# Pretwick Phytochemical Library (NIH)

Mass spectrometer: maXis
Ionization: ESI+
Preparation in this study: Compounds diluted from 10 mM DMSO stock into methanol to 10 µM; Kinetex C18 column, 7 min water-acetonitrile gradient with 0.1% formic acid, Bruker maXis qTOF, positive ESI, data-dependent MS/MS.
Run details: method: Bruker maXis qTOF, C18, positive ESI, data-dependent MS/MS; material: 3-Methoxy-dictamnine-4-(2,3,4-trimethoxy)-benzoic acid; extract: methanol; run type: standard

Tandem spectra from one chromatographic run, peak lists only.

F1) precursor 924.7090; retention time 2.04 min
922.011 100
923.019 30
789.991 10
565.954 5
453.951 4
677.976 4
341.931 3
920.786 3
678.047 3
790.986 3
344.013 3
659.965 3
240.929 3
268.979 3
172.036 3
185.957 3
256.967 3
921.656 3
923.194 3
130.083 3
190.954 3
525.912 3
675.960 3
857.095 3
525.004 3
921.360 3
187.826 2
321.931 2

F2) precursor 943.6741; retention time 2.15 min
391.397 100
740.594 74
577.729 54
473.827 51
530.404 51
790.054 49
922.013 40
717.780 37
117.099 35
550.792 30
854.388 30
940.354 21
337.203 9
364.198 9
730.463 9

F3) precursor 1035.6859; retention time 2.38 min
943.984 100
354.176 63
709.804 51
113.117 48
281.055 41
642.641 39
756.696 35
584.878 34
564.789 23
759.651 21
943.972 20

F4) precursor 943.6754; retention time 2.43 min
442.482 100
666.681 92
123.946 77
664.719 72
442.963 68
616.574 58
689.688 51
437.822 49
527.118 42
809.641 36
586.733 28
925.473 23
495.417 19
501.358 9

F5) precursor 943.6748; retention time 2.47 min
131.953 100
511.876 73
716.661 70
812.947 67
473.862 62
540.828 57
559.755 57
543.720 53
871.360 53
909.522 53
678.948 50
572.888 48
693.876 43
508.859 42
881.057 38
563.769 30
707.818 22
903.009 22
298.695 8

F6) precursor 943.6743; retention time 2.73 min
322.400 100
645.763 94
136.003 88
517.837 88
463.002 86
382.716 82
485.842 68
698.749 66
521.667 62
752.793 60
625.780 58
622.737 56
671.706 52
409.957 48
731.097 48
931.307 26
217.772 10
231.144 10
400.145 10

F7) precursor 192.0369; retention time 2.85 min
176.066 100
148.076 88
130.051 57
159.100 57
121.066 55
118.066 52
177.074 52
175.053 51
131.069 45
134.060 45
133.051 39
163.063 38
122.070 35
178.084 35
132.077 33
160.071 16
174.059 15
122.125 9
148.147 8

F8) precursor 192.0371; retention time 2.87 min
176.071 100
148.076 57
119.070 24
118.066 23
131.075 21
134.063 21
174.056 19
177.076 16
163.062 15
130.062 13
104.064 12
160.068 12
132.029 11
147.071 11
133.055 11
147.056 11
164.074 11
105.037 11
149.078 11
123.860 11
146.063 11
117.055 10
130.842 10
163.041 10
103.055 9
102.050 9
116.057 9
147.063 9

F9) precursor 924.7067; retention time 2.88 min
922.009 100
923.014 38
677.970 16
789.997 8
565.952 6
321.944 5
545.949 5
453.945 4
678.975 3
454.939 3
790.981 3
769.964 3
258.962 3
792.002 3
707.193 3
921.263 3
342.918 3
229.928 3
523.952 3
299.924 3
249.915 3
467.846 3
561.565 3
175.995 3
155.983 2
857.451 2
904.272 2
431.871 2

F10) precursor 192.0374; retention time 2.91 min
176.070 100
148.076 76
177.077 55
131.073 55
174.055 48
146.058 32
118.063 32
103.052 29
130.065 27
121.064 26
119.076 21
163.063 20
149.086 18
164.069 17
162.056 15
134.058 14
165.091 13
150.067 13
174.020 12
175.061 12
132.076 11
162.995 11
105.058 11
158.052 11
148.049 10
118.097 10
149.047 10
120.042 9

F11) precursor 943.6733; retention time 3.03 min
156.946 100
644.818 100
839.387 90
689.605 81
312.823 73
583.969 73
391.008 66
579.007 63
740.789 63
868.407 32
752.607 27
747.870 22
320.073 15
213.186 12
494.939 12

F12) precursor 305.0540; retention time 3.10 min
156.991 100
246.937 70
171.105 68
171.048 63
200.989 63
127.007 60
206.872 57
166.944 56
194.993 51
195.085 46
225.114 36
245.891 33

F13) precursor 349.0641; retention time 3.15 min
216.858 100
146.044 84
290.143 76
273.022 71
279.090 71
235.061 57
260.023 57
211.015 55
319.031 43
146.119 38
190.781 33
237.006 33
119.962 26

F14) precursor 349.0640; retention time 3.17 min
237.009 100
137.981 87
273.032 85
226.934 82
191.003 80
289.182 80
152.943 50
253.096 50
158.957 41
324.218 39
221.051 37
240.006 19

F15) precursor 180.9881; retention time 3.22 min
135.045 100
145.030 62
101.007 51
103.962 46
153.004 45
163.038 43
115.043 35
153.024 35
117.028 33
140.954 33
134.035 32
108.054 31
97.991 29
107.049 29
135.092 8

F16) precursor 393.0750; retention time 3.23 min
233.964 100
307.167 94
213.020 92
164.916 88
389.918 82
217.012 78
150.025 66
371.194 66
310.946 64
333.195 64
332.992 60
307.139 58
385.455 56
174.992 48
243.099 48
310.175 48
331.207 48
149.168 34
256.199 32
363.853 28
122.092 24
391.287 10

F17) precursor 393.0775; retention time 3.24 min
376.879 100
295.193 98
180.860 85
261.969 83
149.023 81
213.093 70
255.951 68
257.022 67
230.887 65
325.140 63
238.925 59
196.112 56
266.040 54
388.344 52
261.885 46
346.958 41
312.320 30

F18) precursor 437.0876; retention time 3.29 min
410.820 100
332.055 93
149.064 89
200.893 80
318.019 79
345.240 79
113.043 75
146.018 68
288.157 68
202.096 66
238.009 61
368.361 61
155.069 59
258.936 57
357.431 57
374.267 57
368.247 54
196.901 52
182.918 48
305.158 21

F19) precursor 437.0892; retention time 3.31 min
314.014 100
165.064 86
269.933 82
228.959 75
201.946 73
243.938 70
384.763 64
216.063 59
334.876 59
337.130 59
394.367 59
226.092 55
301.940 54
377.903 54
373.829 50
308.886 48
193.177 18

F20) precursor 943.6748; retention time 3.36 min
430.911 100
644.787 93
302.916 87
399.156 87
387.168 82
649.678 82
922.012 78
681.792 76
934.942 73
840.644 69
660.866 64
666.506 64
393.874 62
480.465 62
605.857 62
604.691 60
873.917 60
146.976 58
691.822 56
549.956 51
708.876 49
831.603 47
509.825 44
929.503 44
415.987 29
435.916 16
563.688 11

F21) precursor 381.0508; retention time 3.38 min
191.069 100
163.072 63
192.074 49
148.057 32
180.956 30
249.141 26
125.037 24
297.959 22
147.046 21
137.059 20
164.081 20
164.921 20
175.088 20
218.104 20
311.192 20
323.813 20
134.944 20
217.100 18
193.074 17
191.121 16
177.015 15
192.892 13
325.010 12
160.073 10
252.141 7
212.112 3

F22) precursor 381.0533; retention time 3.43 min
191.069 100
163.073 25
118.006 10
217.056 10
217.098 10
140.140 10
147.039 10
134.060 9
179.121 9
247.920 9
295.186 9
160.076 9
120.060 9
293.878 8
191.122 8
347.014 8
130.992 8
164.087 8
340.229 8
161.059 8
215.073 8
133.053 8
188.167 8
201.116 7
300.948 7
209.010 7
192.072 7
132.054 7

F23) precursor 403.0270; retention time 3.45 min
292.920 100
231.883 96
351.115 96
219.067 88
220.906 88
323.971 86
202.949 75
388.140 73
261.071 71
323.211 71
336.900 69
184.946 67
392.816 67
216.049 65
139.970 57
287.006 57
250.012 51
316.778 45
340.181 24
228.005 16
318.266 10

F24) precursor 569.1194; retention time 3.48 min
566.034 100
407.856 98
329.240 96
354.221 92
206.918 86
418.361 86
367.991 77
420.167 69
386.761 65
394.763 63
559.971 63
266.884 61
403.143 59
517.004 49
357.811 45
100.989 43
290.941 22

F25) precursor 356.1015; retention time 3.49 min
121.065 100
251.108 51
126.067 38
246.978 37
158.075 36
189.039 34
115.051 33
153.859 33
321.029 33
228.062 31
122.068 31
113.026 29
131.038 28
266.131 28
159.075 28
252.118 28
145.955 27
223.115 27
268.105 26
222.922 25
239.100 24
254.091 22
111.046 22
313.193 22

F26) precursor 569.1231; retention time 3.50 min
333.032 100
316.158 80
394.846 72
566.432 70
253.150 66
521.753 66
328.980 64
135.009 52
154.905 52
508.855 46
388.803 44
291.032 34
417.218 10

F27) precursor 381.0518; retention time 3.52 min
191.070 100
163.074 33
192.073 20
132.054 18
164.073 14
164.888 13
119.052 11
155.109 11
245.975 11
160.054 11
161.061 11
217.103 10
148.079 10
166.826 10
191.042 10
158.054 10
191.113 10
154.935 10
176.048 10
133.050 9
134.058 9
315.172 9
174.901 9
193.930 9
331.222 9
191.951 9
215.070 9
218.105 9

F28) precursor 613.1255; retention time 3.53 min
158.095 100
323.043 89
403.162 83
386.749 81
462.917 77
118.868 72
268.001 70
267.740 68
474.781 66
449.868 64
434.828 60
504.773 57
611.336 57
550.138 55
363.109 53
372.883 53
388.936 49
156.097 47
368.709 43
373.940 25
403.251 23
364.449 9

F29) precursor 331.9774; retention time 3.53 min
317.072 100
218.084 92
255.966 88
302.078 87
284.983 85
164.916 63
232.927 62
234.086 60
246.094 60
244.068 58
160.961 54
304.109 52
330.085 46
305.106 38

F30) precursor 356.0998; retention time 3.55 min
121.066 100
159.090 44
143.032 41
144.050 39
262.036 35
197.086 33
221.042 32
268.144 32
285.007 32
158.070 31
163.076 31
297.142 30
255.139 29
277.098 29
298.148 29
321.001 29
277.938 28
131.052 27
266.118 24
186.008 21
268.102 19
237.853 4

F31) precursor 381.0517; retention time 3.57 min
191.070 100
163.076 41
192.076 31
132.059 19
148.054 15
147.045 11
176.050 10
133.027 8
177.055 7
103.053 7
105.907 7
105.037 7
119.057 7
187.894 7
189.095 6
106.045 6
217.102 6
221.104 6
234.098 6
120.055 6
164.081 6
149.054 6
158.075 5
172.069 5
148.898 5
159.070 5
174.091 5
145.055 5

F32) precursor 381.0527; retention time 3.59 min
191.071 100
163.076 30
192.075 20
160.067 11
158.057 9
146.057 7
164.076 6
180.870 6
126.046 6
133.037 6
160.048 6
182.098 6
190.103 6
327.969 6
98.064 6
149.054 6
191.104 6
320.996 6
152.072 5
176.050 5
158.160 5
103.049 5
182.926 5
146.037 5
224.917 5
295.203 5
162.923 5
159.075 4

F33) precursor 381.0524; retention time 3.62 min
191.071 100
148.051 19
163.076 18
192.080 10
108.083 8
159.077 8
125.855 7
133.060 7
189.102 7
147.051 7
272.086 7
98.098 7
193.080 7
140.067 7
161.054 6
160.078 6
182.123 6
177.052 6
191.115 6
100.979 6
120.056 6
146.058 6
132.045 6
219.102 6
109.044 6
116.048 6
133.032 6
137.941 6

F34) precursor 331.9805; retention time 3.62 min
274.178 100
166.882 93
218.090 93
301.850 89
156.889 84
273.964 84
203.023 80
181.082 76
188.060 76
302.091 71
317.072 71
220.084 69
306.087 69
234.089 65
274.074 64
330.086 64
191.064 60
275.068 56
191.868 51
280.082 51
276.102 47
181.213 45
304.102 33
314.081 31
289.070 24
141.878 9

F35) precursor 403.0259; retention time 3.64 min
388.148 100
374.845 96
212.089 90
283.068 85
243.161 83
247.094 75
320.911 67
389.132 48
117.112 21
307.328 10

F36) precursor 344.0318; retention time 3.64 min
192.103 100
173.981 35
220.891 28
148.074 27
176.069 27
177.082 27
217.990 27
165.093 26
120.921 25
247.094 24
341.236 24
342.229 23
235.947 22
134.065 21
184.948 21
226.071 16
178.089 11
186.913 11

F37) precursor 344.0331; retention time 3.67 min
192.104 100
118.029 44
133.060 42
177.077 38
125.062 38
130.072 37
135.035 34
165.093 34
295.182 33
324.221 33
121.065 32
218.984 32
164.940 29
322.857 28
148.081 25
273.898 21
239.953 18

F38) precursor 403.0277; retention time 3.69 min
175.088 100
136.050 97
111.010 91
359.138 86
121.061 83
345.236 79
401.247 79
389.140 72
109.062 67
240.086 62
280.912 62
388.159 62
165.065 57
343.855 50
241.055 45
333.061 41
347.871 33
271.145 28
308.970 22
148.160 9
310.024 9

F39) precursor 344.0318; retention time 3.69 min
148.076 100
192.100 77
150.948 39
125.063 36
135.048 34
176.073 34
163.065 33
197.038 30
178.084 28
165.088 28
157.847 26
96.958 25
153.053 24
176.200 23
177.071 23
180.140 23
285.292 23
191.028 21
193.111 19
179.185 18
176.050 14
177.132 14
161.082 8

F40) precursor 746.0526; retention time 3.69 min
403.159 100
716.762 29
526.196 26
335.116 25
404.179 24
403.324 23
304.967 22
344.660 22
405.164 21
547.741 21
565.893 19
608.947 19
604.804 18
373.110 18
135.009 17
372.207 16
327.836 16
450.088 16
499.212 16
518.812 15
581.831 15
702.733 14
486.808 14
549.667 14
517.815 13
621.809 13
149.949 12
517.742 12

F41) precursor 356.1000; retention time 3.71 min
121.065 100
135.074 56
158.075 42
189.092 38
266.131 35
160.085 27
128.066 27
220.077 25
161.096 23
175.066 23
264.015 23
297.147 23
151.076 22
195.076 22
252.112 22
276.930 21
122.070 21
220.909 21
236.121 20
251.107 20
135.037 20
221.086 20
144.076 19
159.080 19
228.116 19
257.979 19
177.087 18
267.102 17

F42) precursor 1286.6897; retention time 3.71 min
214.084 100
403.152 48
740.632 36
129.990 31
220.914 31
780.711 29
591.051 27
116.156 26
897.109 26
384.146 24
920.605 24
175.035 23
943.990 23
366.123 22
627.853 22
658.831 22
215.084 21
179.017 20
582.810 20
951.286 20
1090.878 19
1250.333 18
233.100 18
950.696 17
825.816 16
785.127 14
775.741 13
947.343 13

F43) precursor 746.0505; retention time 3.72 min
403.161 100
404.166 33
456.018 26
530.083 22
175.072 21
405.162 21
382.845 21
346.328 18
425.922 18
354.877 17
698.386 17
259.000 17
541.818 17
455.126 16
403.438 14
676.185 12
402.939 6

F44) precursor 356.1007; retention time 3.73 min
121.064 100
158.073 78
189.089 64
266.131 54
128.068 46
269.119 42
190.088 41
297.152 41
251.106 38
218.078 36
177.089 35
235.110 35
159.081 34
116.059 33
174.895 32
267.099 32
163.078 31
283.134 31
223.109 30
145.063 29
151.073 29
191.080 29
175.072 28
131.079 28
181.058 27
214.912 27
238.089 27
252.099 26

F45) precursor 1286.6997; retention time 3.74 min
214.085 100
366.125 45
908.699 33
232.089 27
175.029 26
150.010 26
799.789 26
1005.542 25
916.828 25
404.178 23
403.159 22
786.700 22
215.081 21
943.960 21
810.071 20
944.973 20
965.809 20
294.984 18
272.914 17
378.848 16
1093.620 15
560.804 15
708.722 15
749.781 15
926.629 15
666.100 14
842.936 13
808.656 12

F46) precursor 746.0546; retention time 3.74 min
403.160 100
404.165 29
318.164 16
577.164 15
256.173 15
399.435 15
531.908 15
341.228 13
126.983 12
497.985 12
344.737 11
509.910 10
416.986 10
493.828 9
214.087 9
664.734 9
329.236 8
406.073 8
408.958 7
354.329 6
664.770 6
404.659 4

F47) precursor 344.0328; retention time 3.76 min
192.101 100
176.070 46
177.077 22
148.071 19
193.108 17
163.067 16
159.064 15
165.089 14
99.084 11
134.076 10
105.073 9
160.073 8
114.917 8
109.044 8
150.059 8
164.069 8
174.057 8
178.084 8
131.077 8
148.052 8
229.106 8
125.059 7
122.063 7
162.972 7
149.085 6
146.070 5
331.225 5
179.169 3

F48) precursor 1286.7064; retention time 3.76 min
214.083 100
232.100 39
136.152 25
215.064 25
175.037 21
701.482 21
1116.785 21
853.631 20
558.582 19
1270.024 19
488.117 18
870.237 18
175.058 17
214.265 17
944.013 17
403.015 16
490.715 15
564.737 15
879.686 15
947.747 13
660.748 13
944.992 13
606.817 12
878.535 12
403.149 12
948.060 12
109.114 11
366.118 11

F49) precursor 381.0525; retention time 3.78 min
191.070 100
163.075 30
192.073 16
217.096 8
148.051 8
160.074 7
193.077 6
160.055 5
133.030 3
161.082 3
132.056 3
146.061 3
164.079 3
174.089 3
133.065 3
105.037 2
119.053 2
189.102 2
115.017 2
124.887 2
155.106 2
192.014 2

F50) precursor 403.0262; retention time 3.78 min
387.124 100
135.041 90
292.126 72
220.013 63
268.199 62
117.069 57
206.062 53
131.042 52
317.196 52
314.137 47
388.147 44
388.100 35
390.712 35
171.053 34
222.090 32
234.912 32
268.310 13
297.931 6

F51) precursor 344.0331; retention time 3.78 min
192.100 100
163.064 21
176.074 18
177.078 16
130.067 13
193.104 13
148.076 12
162.056 11
125.064 10
147.834 8
194.106 8
162.089 8
133.064 7
173.853 7
190.970 7
153.056 7
222.078 7
272.122 6
122.944 6
151.077 6
118.064 6
138.105 6
118.047 6
193.063 6
178.079 6
133.044 5
174.057 5
105.075 5
